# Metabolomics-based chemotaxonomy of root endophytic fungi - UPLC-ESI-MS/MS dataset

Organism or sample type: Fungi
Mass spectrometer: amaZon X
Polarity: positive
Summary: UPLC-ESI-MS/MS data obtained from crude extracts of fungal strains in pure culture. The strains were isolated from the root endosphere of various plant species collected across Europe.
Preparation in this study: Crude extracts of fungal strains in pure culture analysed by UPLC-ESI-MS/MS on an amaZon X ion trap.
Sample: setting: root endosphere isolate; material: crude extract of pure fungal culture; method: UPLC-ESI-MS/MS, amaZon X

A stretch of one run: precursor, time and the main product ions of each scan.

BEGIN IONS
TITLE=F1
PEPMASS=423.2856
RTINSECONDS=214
366.1484 100
404.2598 92
379.0614 65
285.1906 64
334.0682 56
406.8971 46
344.9919 37
328.3968 35
301.3389 35
301.0219 35
310.0214 34
211.1470 33
363.9595 33
350.2717 32
290.0477 31
365.1472 31
404.4520 30
397.2721 29
197.1781 29
404.8664 28
277.1469 26
380.1430 26
382.3745 25
390.3655 25
407.2458 22
238.9903 21
159.1782 21
244.1161 21
308.1465 18
293.0217 17
330.8653 17
273.0845 17
291.1785 17
379.3519 15
278.0212 15
206.0528 14
END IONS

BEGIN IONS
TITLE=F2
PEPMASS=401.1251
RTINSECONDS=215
145.0476 100
188.8994 72
357.1406 69
295.2044 69
133.0393 69
383.3063 35
208.0015 34
339.3483 33
207.0335 27
195.0616 27
250.9621 26
368.9907 25
399.4907 20
353.9596 19
251.1714 19
359.8880 18
313.1216 17
366.0849 17
358.0532 17
176.9588 17
225.9906 16
381.9827 16
210.9906 15
312.0844 15
239.0788 15
296.0844 15
392.8976 13
361.7718 13
382.1202 13
322.3027 12
215.1023 12
231.0216 11
382.9896 11
308.0215 11
233.2402 11
282.9597 11
END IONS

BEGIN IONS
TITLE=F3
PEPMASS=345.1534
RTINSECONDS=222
312.9769 100
314.1089 21
327.1508 20
313.1439 17
169.0633 15
330.8350 8
328.2630 5
277.2719 5
218.9594 4
271.1158 4
287.3030 4
168.0844 4
274.0219 4
194.8656 4
281.1155 4
325.7208 4
328.0390 4
291.9906 4
238.9281 3
199.0938 3
317.9910 3
285.0842 2
202.1156 2
309.1462 2
325.1666 2
257.1780 2
329.9900 2
259.9591 2
211.1469 2
193.0842 2
329.1248 2
152.0839 2
149.1470 2
308.0842 2
295.1248 2
303.7842 1
END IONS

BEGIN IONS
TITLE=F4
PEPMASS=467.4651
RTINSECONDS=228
423.1421 100
268.9592 45
451.1956 41
448.9283 40
406.9864 37
437.2407 35
449.2207 34
285.0871 27
377.0360 27
448.2314 25
269.9594 24
289.1356 23
430.0531 22
379.1911 22
435.0531 21
308.9280 19
439.9594 17
214.1465 16
353.0536 16
424.0862 16
337.2408 15
427.2425 15
334.2000 14
149.0531 14
335.0452 14
451.6785 13
439.1469 13
453.1779 13
278.9781 11
446.0542 10
449.8653 10
355.8654 10
405.1462 10
378.1779 10
452.1154 10
217.1154 10
END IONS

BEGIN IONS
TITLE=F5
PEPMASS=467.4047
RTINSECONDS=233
423.1628 100
448.1815 34
334.0858 32
375.7744 31
410.0579 28
352.9431 28
386.9919 20
449.1602 18
420.2422 17
379.2037 16
448.7836 16
450.2219 16
405.1876 15
357.1364 14
444.8433 14
427.3969 14
425.8386 12
258.8030 12
389.9906 11
407.2052 11
447.8549 11
336.1894 10
317.2068 10
260.9907 10
451.1680 10
424.1596 9
255.8340 9
437.4565 9
460.0871 8
280.9589 8
379.0001 8
445.5040 8
361.0566 8
322.0532 7
444.1468 7
236.0221 7
END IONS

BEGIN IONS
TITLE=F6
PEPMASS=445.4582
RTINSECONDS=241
251.0735 100
215.0900 77
357.1806 56
177.0567 56
239.0014 47
383.1022 42
145.0244 41
195.0481 41
189.0545 40
429.1574 39
132.9778 36
295.0370 36
427.0905 30
339.0740 30
404.2111 25
134.0944 24
283.0722 22
259.0507 21
428.1246 18
401.0790 17
295.2080 17
216.0655 17
207.0442 17
428.3549 16
418.7717 16
426.0497 15
415.2114 15
405.9627 15
233.1330 15
390.3343 13
410.0530 13
339.2546 13
171.1023 12
234.1467 11
356.1156 11
422.0217 10
END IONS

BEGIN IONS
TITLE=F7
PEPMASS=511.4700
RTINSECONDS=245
467.1504 100
249.1269 90
495.0730 80
379.1122 66
493.2574 65
374.9905 62
317.1149 59
492.0503 57
320.0219 36
449.2979 31
424.0360 30
496.2410 30
468.2487 24
492.9014 23
440.1469 23
285.0147 23
485.0623 22
199.0529 21
303.1337 20
492.3164 19
453.9618 19
377.0988 18
468.9576 17
406.1157 16
335.0219 16
492.6516 16
274.9907 15
250.0860 15
462.2091 14
233.0843 14
475.0181 14
474.0024 14
456.8971 12
364.0933 12
454.1432 11
362.8969 11
END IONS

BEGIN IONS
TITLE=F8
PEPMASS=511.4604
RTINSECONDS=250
467.2133 100
492.1764 19
469.2283 18
491.9522 17
449.2123 16
423.2298 15
493.2838 15
286.1772 13
317.0794 13
482.2052 12
405.1512 12
451.0094 11
468.2100 10
493.8864 10
474.9577 10
451.9474 8
361.1416 7
285.0865 7
448.8997 6
335.0381 6
398.0227 6
448.3194 6
215.8970 6
470.1151 6
463.8345 5
193.0841 5
381.3027 5
425.0529 5
277.2405 5
481.2406 5
494.1606 5
315.1829 5
475.5280 5
475.2768 5
291.1471 5
301.0530 5
END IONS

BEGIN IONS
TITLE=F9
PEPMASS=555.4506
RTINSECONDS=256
511.1919 100
512.1665 35
449.0760 27
537.3378 26
493.3043 17
379.1782 17
473.9912 16
305.1225 15
531.1021 14
513.2612 14
497.0533 14
315.6784 13
538.1335 13
424.9632 12
533.8657 12
212.9590 11
375.0856 11
511.4788 11
230.9900 10
434.2414 10
536.9320 10
306.0529 9
337.2721 9
517.7094 9
423.0915 7
362.2404 7
550.9304 7
504.0578 7
536.0801 7
422.8656 7
520.0845 7
492.2721 7
457.6644 6
249.0212 6
525.5225 6
275.9906 6
END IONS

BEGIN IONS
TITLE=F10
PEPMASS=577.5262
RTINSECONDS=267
533.2075 100
489.2352 65
215.0461 58
383.1393 57
221.0661 45
327.2026 44
283.0749 39
177.0855 37
265.1191 34
559.2824 24
251.1314 23
339.1874 22
188.9411 21
259.0632 20
239.0872 19
524.3979 17
427.2203 17
445.1000 16
402.1348 16
328.1263 16
340.1299 15
371.1839 14
490.1789 13
283.9891 13
277.0855 12
357.1126 12
401.0943 12
178.0193 12
295.1666 11
308.1786 11
170.9632 10
364.2426 10
534.1351 9
488.8036 9
471.1261 9
280.1781 9
END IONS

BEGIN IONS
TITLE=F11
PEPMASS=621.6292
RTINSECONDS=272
577.2589 100
283.1611 80
177.0093 48
533.1831 47
388.9372 46
427.2327 42
309.0998 36
327.1096 35
176.0331 32
265.0255 26
603.2231 24
295.0302 23
259.0345 23
220.9726 19
489.1531 19
578.3583 18
256.0289 17
515.1432 16
604.0702 15
604.2191 14
337.0847 14
239.0697 13
433.2719 12
370.9094 12
357.2423 12
215.0035 11
236.9018 10
215.2715 10
428.1783 10
471.1772 10
314.1780 10
559.1152 9
383.1169 9
597.6471 9
233.1213 9
602.9845 9
END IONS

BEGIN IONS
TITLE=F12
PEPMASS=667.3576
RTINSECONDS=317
345.0084 100
649.0682 37
648.2406 36
339.1524 18
602.2777 18
650.7258 17
620.0546 15
559.9301 13
624.9999 13
346.0772 13
384.0572 13
605.0580 12
649.9566 12
617.9919 11
552.0532 11
475.1478 10
606.0757 10
371.2406 10
394.0439 10
457.0497 10
609.3469 9
543.2110 9
537.2406 9
631.5842 9
591.1469 8
632.0229 8
583.0535 8
621.5848 8
505.1468 8
479.1566 8
629.8800 8
474.0218 8
610.1224 8
640.2719 8
655.4810 8
630.1452 7
END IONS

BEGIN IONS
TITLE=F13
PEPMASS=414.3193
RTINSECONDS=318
397.2026 100
396.2038 94
250.9441 89
395.0629 61
181.0053 60
383.0751 54
188.8665 49
271.0635 47
173.9595 43
343.1203 39
252.0541 34
256.9391 32
223.1156 31
380.2126 30
325.8893 30
164.1779 30
304.0532 28
315.0580 28
326.1459 27
301.0560 26
202.9596 26
378.1085 25
131.0839 25
277.1906 23
370.9661 23
288.0850 23
121.0215 23
390.3832 22
345.9598 21
395.2521 21
216.1468 21
384.0217 19
397.9670 18
257.1899 18
300.0453 18
370.1155 18
END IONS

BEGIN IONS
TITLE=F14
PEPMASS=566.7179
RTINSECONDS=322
530.2054 100
548.1553 86
531.1953 39
512.1812 38
513.1658 23
292.0811 22
549.1115 19
548.5688 14
529.4790 12
293.1250 11
514.2411 11
275.0735 10
274.1035 9
276.0406 8
310.0289 8
532.1077 8
294.1013 6
528.9285 5
547.4266 5
493.8035 4
547.0391 4
430.2802 4
549.5149 4
494.1300 3
511.2693 3
532.2755 3
311.0587 3
550.0886 2
547.2128 2
244.0175 2
495.2540 2
277.1283 2
550.2688 2
278.0226 2
513.6129 2
429.1331 2
END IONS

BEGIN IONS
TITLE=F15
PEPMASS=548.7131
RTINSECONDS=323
530.1689 100
292.0758 36
512.1570 31
531.2031 24
276.0749 18
274.0622 18
514.1838 12
513.0303 10
532.1857 10
513.2969 9
294.0776 9
529.2987 8
533.2360 8
530.6605 7
309.9357 7
494.1469 6
511.6047 6
529.4832 5
293.0539 5
496.2097 5
511.2502 5
513.7758 5
272.1033 5
429.1989 4
328.0954 4
290.0744 4
275.0443 3
417.1759 3
277.0701 3
277.2695 3
528.9855 3
310.1331 3
241.9594 2
310.3021 2
495.2048 2
418.2654 2
END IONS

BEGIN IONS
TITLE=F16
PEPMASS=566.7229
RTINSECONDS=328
530.1792 100
548.1345 85
531.2742 36
292.0237 28
549.1574 21
513.1401 19
513.8896 16
512.0281 15
530.9680 15
547.0488 13
547.6928 13
512.2485 12
550.2295 11
276.0496 11
274.0413 11
514.2173 11
494.0762 10
532.1145 10
520.0027 9
529.3840 8
275.0655 8
529.6981 8
310.0380 7
511.2805 7
548.4785 6
518.2369 6
549.4661 6
342.9970 5
311.0331 5
293.0377 5
496.2007 5
548.7095 5
534.4535 4
291.0937 4
530.6228 4
532.3105 4
END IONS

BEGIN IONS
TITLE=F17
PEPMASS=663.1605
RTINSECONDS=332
343.0298 100
341.0120 70
344.0287 30
341.9875 20
644.9815 4
345.0613 3
643.0011 2
644.2217 2
495.2155 1
552.2852 1
607.3458 1
496.0998 1
END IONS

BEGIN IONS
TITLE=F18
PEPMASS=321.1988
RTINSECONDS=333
301.0386 100
302.0211 22
304.0062 13
261.0464 8
273.0156 7
263.0600 6
272.0512 5
303.0259 3
277.0714 3
304.9641 3
291.1105 2
273.9959 2
262.0687 2
264.0177 2
248.9812 1
278.0721 1
243.0038 1
END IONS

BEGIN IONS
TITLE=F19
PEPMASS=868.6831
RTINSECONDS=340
850.4779 100
851.4557 54
722.4043 28
723.4489 13
852.3951 10
866.4836 9
378.3552 6
414.2609 5
396.2722 4
394.3009 4
415.3131 3
724.2924 3
704.4946 2
849.3049 2
253.1001 2
558.1782 2
412.2159 2
635.4001 2
852.5746 2
576.1909 2
602.4910 2
706.3852 1
647.8666 1
568.0035 1
814.9606 1
577.2943 1
705.4574 1
694.0117 1
848.6521 1
414.4657 1
413.3295 1
415.0944 1
721.5231 1
849.9604 1
549.0166 1
720.3367 1
END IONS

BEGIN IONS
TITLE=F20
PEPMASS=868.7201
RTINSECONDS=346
850.4879 100
851.4639 53
866.4841 21
722.4097 10
852.4699 9
723.4020 6
704.4419 4
396.3022 4
706.4473 3
720.4329 3
414.2815 3
380.3031 3
724.4128 3
721.4084 3
705.5017 3
707.4421 2
397.3329 2
378.2428 2
398.2951 2
851.0392 2
848.3328 2
842.2100 1
412.3790 1
849.3568 1
833.0419 1
END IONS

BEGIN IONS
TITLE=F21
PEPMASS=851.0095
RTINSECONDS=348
704.4139 100
705.3422 36
706.3821 32
396.3222 23
364.2322 10
834.4313 8
397.3119 6
379.3110 4
707.4039 4
378.2952 4
380.2926 4
558.3861 4
398.3257 3
381.2340 3
394.2909 3
689.3265 3
593.0503 2
365.2674 2
690.2679 2
560.3574 2
237.1111 2
469.0946 2
848.4277 1
835.4067 1
801.0748 1
705.7550 1
830.4424 1
831.1391 1
821.9629 1
688.3259 1
673.3541 1
757.8969 1
805.1393 1
530.9482 1
542.1717 1
829.7755 1
END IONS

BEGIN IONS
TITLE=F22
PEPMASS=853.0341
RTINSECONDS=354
706.4032 100
707.4048 43
398.3121 16
708.4473 11
399.3484 5
380.3559 3
560.2110 2
560.5780 2
398.4317 2
381.3072 2
384.3322 1
851.4498 1
END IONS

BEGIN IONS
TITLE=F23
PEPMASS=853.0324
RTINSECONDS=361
706.4412 100
707.4122 51
398.3448 24
708.4088 13
399.3714 7
380.3263 3
560.2626 3
561.4409 2
709.4177 1
850.4420 1
851.4553 1
366.2269 1
END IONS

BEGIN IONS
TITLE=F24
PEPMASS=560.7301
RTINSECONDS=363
398.3300 100
399.3353 26
380.3345 14
366.2269 4
542.2368 4
400.3115 3
381.3312 3
367.3509 2
253.1471 1
544.0282 1
543.1038 1
297.0929 1
339.2524 1
END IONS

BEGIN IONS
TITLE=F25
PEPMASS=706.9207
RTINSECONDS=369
560.3233 100
561.3396 35
398.3430 27
380.2271 14
399.3190 12
687.1489 8
562.3813 6
689.9468 5
689.1021 5
671.1572 4
670.0533 3
673.1923 3
669.1176 3
688.1494 3
668.2826 3
642.1689 2
690.7794 2
661.9710 2
663.9695 2
689.5249 2
572.6476 2
400.2957 2
643.3012 2
451.5157 2
677.9659 2
705.3680 2
454.1161 2
681.5009 2
518.8975 2
609.9600 2
659.1390 2
577.9362 2
370.9280 2
451.9304 2
364.1479 2
629.9825 2
END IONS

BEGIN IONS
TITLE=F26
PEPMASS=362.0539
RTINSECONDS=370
344.2681 100
326.3055 40
296.2792 23
345.2905 22
342.3044 11
308.2590 11
327.2834 9
297.2967 7
324.2833 6
316.2870 6
298.2910 4
306.2848 4
314.3068 3
280.2582 3
274.1683 2
309.3046 2
343.2361 2
258.2583 1
END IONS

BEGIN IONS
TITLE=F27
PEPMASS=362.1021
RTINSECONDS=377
344.2987 100
342.2693 99
326.2892 96
324.2745 59
308.2865 34
306.2811 26
230.1974 26
282.2409 23
343.2583 21
307.2643 16
312.2183 16
254.2495 15
272.2345 15
296.2321 13
212.1693 13
330.2515 11
327.3367 11
294.2701 11
325.2841 11
300.2711 10
345.2342 10
242.2291 9
309.2647 8
316.3124 6
216.1103 5
298.2299 5
224.1592 4
331.2864 4
241.1754 4
283.2185 4
291.2501 3
314.2794 3
297.2703 3
278.2883 3
301.2474 3
213.2217 3
END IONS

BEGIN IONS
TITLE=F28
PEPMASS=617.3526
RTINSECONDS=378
575.0377 100
547.0510 39
576.0120 28
548.0646 19
549.0753 5
588.9869 4
576.9796 3
600.0381 3
571.0661 2
558.1122 2
557.0291 2
598.0462 2
488.1141 2
530.0649 2
573.0801 2
555.1801 2
590.0767 1
599.0200 1
601.0221 1
587.0249 1
END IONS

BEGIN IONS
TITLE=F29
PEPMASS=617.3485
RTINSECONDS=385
575.0190 100
547.0565 36
576.0273 29
548.0446 16
573.0597 13
586.9553 11
556.0502 11
600.9535 10
577.0336 9
598.9968 8
600.0159 7
589.0786 6
597.8137 6
584.9532 5
552.9941 5
598.1331 4
519.1115 4
580.9400 4
557.1010 4
585.9672 4
573.9427 4
300.0418 3
587.9361 3
436.1478 3
452.0871 3
599.2438 3
516.1469 3
574.1968 3
571.9882 3
588.1570 3
549.0593 3
572.3114 3
423.1847 2
582.2604 2
555.0985 2
528.1597 2
END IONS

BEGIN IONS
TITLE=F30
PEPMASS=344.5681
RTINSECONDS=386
326.2928 100
308.2978 92
310.2985 49
328.2712 39
324.2615 37
327.2739 20
270.2502 20
290.3239 19
309.3002 18
292.3019 18
198.1276 11
216.1765 10
325.2787 10
282.2695 10
306.2449 8
212.1922 6
252.1729 6
291.3038 6
307.2803 5
123.0754 4
230.2561 4
271.1874 3
253.1807 2
135.0781 2
264.2313 2
254.2088 2
163.1371 2
109.0768 2
177.1329 2
273.3209 2
298.2803 2
255.1983 2
280.3396 2
238.1416 2
161.1195 2
149.0833 1
END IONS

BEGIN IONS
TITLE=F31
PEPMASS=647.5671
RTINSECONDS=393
603.2728 100
629.2927 78
630.2991 35
604.2727 31
557.3394 27
585.3098 16
619.3177 13
601.3010 13
558.3704 10
500.2894 9
620.3977 8
611.3286 8
316.1136 7
631.2701 7
506.2486 7
605.2567 6
586.2570 6
576.3095 6
575.3097 5
559.3036 5
602.2911 4
612.3189 3
507.3489 3
472.2707 3
534.3349 3
473.3184 2
516.2754 2
583.4567 2
542.3069 2
587.3073 2
583.2809 2
501.2772 2
541.2835 2
588.2180 2
314.0154 2
415.0605 2
END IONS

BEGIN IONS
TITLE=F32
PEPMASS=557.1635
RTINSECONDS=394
541.9426 100
524.9940 91
525.9827 63
538.9635 32
542.9629 25
527.0391 20
540.0364 14
529.0402 13
497.0377 9
555.1892 8
543.9315 6
497.9784 5
513.1097 5
530.0441 5
540.9619 3
515.0309 3
527.9869 2
514.0458 2
531.0179 2
469.0116 2
203.0850 2
512.2219 2
511.0518 2
515.9613 1
494.2407 1
303.1470 1
503.1295 1
471.0218 1
484.0530 1
538.2412 1
438.2408 1
441.4617 1
END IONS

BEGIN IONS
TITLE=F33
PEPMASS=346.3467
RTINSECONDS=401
310.2657 100
328.3038 74
311.3018 20
292.3160 19
329.2974 18
326.2961 18
284.2614 6
293.1970 6
272.2921 4
327.3772 4
254.2744 4
308.3705 4
275.2291 3
309.3056 3
308.1249 3
242.1570 2
273.1901 2
163.1320 1
255.2020 1
179.1758 1
END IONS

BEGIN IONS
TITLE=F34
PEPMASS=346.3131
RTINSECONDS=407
328.2843 100
310.2842 90
326.2962 23
329.2759 23
311.2810 21
292.2621 17
272.2487 15
284.3113 8
308.2440 7
254.2369 6
293.2864 6
273.2304 3
309.2323 3
266.2162 2
327.2042 2
275.2335 2
267.2867 2
285.1908 2
282.2183 1
255.2460 1
327.4014 1
163.0893 1
END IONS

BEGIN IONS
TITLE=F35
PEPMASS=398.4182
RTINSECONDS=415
327.2057 100
253.0891 47
253.2899 43
211.1299 42
159.1053 40
383.2374 38
157.0836 36
382.3087 34
380.2666 32
354.3237 25
368.1101 22
324.2719 21
141.9616 20
145.1087 20
225.1105 19
206.0325 19
183.0630 17
169.1054 17
396.3799 17
185.0962 16
379.2618 15
173.0531 15
381.3265 14
328.2908 14
204.0638 14
338.2816 13
131.0993 13
378.9926 12
378.2716 12
382.1249 11
178.9902 10
209.0536 9
142.9789 9
184.0219 9
384.2722 9
326.2012 9
END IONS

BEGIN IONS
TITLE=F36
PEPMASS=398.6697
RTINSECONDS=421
368.1568 100
381.2365 72
380.2436 70
327.1965 52
382.2253 49
157.1613 43
253.2165 39
328.2522 34
145.0528 33
369.0774 31
131.1539 28
388.1470 23
339.2021 18
308.9124 16
364.1808 16
353.2648 15
351.1183 15
254.1693 15
159.1175 14
272.1214 14
370.1316 14
338.2979 13
241.0179 13
197.0244 12
379.1795 12
354.2053 12
128.0211 12
310.1930 11
366.1934 11
340.1851 11
384.9732 11
169.0169 10
129.0467 10
352.4298 10
288.9279 10
142.1543 10
END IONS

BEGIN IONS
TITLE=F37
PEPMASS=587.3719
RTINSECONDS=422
540.9922 100
508.9899 86
511.0441 82
568.9887 68
536.9377 57
322.1923 49
554.9565 33
542.0216 33
510.0099 32
526.9814 30
512.0369 27
525.0319 24
393.2018 19
209.0791 18
537.8940 16
528.0165 14
181.1172 13
570.9632 12
569.9882 12
260.9453 11
555.9661 7
556.9537 6
529.0753 6
381.1930 6
525.9894 6
544.1726 6
512.8672 5
268.0697 5
538.9956 4
294.1707 4
542.9163 4
568.3718 3
486.8657 3
550.9657 3
577.6155 3
454.8773 3
END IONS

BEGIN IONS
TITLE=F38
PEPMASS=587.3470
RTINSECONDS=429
526.9795 100
541.0237 84
528.0068 82
571.0056 68
509.0711 61
568.9999 59
510.9865 42
529.0356 41
554.9880 38
510.0274 38
556.9824 37
542.0209 34
557.3234 31
536.9756 31
570.0408 25
558.3120 25
512.0416 24
512.9580 23
525.9718 19
568.2689 18
569.2898 18
542.9873 17
525.0579 16
544.0433 16
547.0114 15
558.9357 15
553.9822 14
260.9942 13
545.0096 12
570.3724 11
567.2948 11
322.0752 10
538.0010 9
323.1349 9
546.0380 9
516.2242 9
END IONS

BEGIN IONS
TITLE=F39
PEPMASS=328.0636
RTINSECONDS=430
308.2788 100
310.2774 99
309.3023 19
292.2883 8
311.3120 8
291.2559 4
163.1788 4
293.2246 4
198.0639 3
216.1388 2
290.3326 2
191.1206 2
137.1698 2
275.2030 2
135.0133 1
212.2336 1
133.1171 1
179.1254 1
139.0844 1
123.0629 1
END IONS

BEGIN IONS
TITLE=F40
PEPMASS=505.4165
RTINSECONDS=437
460.2511 100
488.2419 99
377.2324 88
359.2117 56
486.3594 45
489.2073 36
461.2472 30
358.2994 16
378.2063 15
487.2992 14
454.3255 11
360.1979 9
351.0934 8
334.0585 6
462.2576 6
273.1985 4
490.2531 4
307.1142 3
291.2387 3
361.1422 3
470.2766 3
363.1675 3
246.1517 3
468.2187 3
436.3214 2
444.3972 2
292.0530 2
477.2585 2
292.2635 2
237.1489 2
455.2956 2
306.0841 2
308.2863 2
496.9965 2
485.2829 2
325.1183 2
END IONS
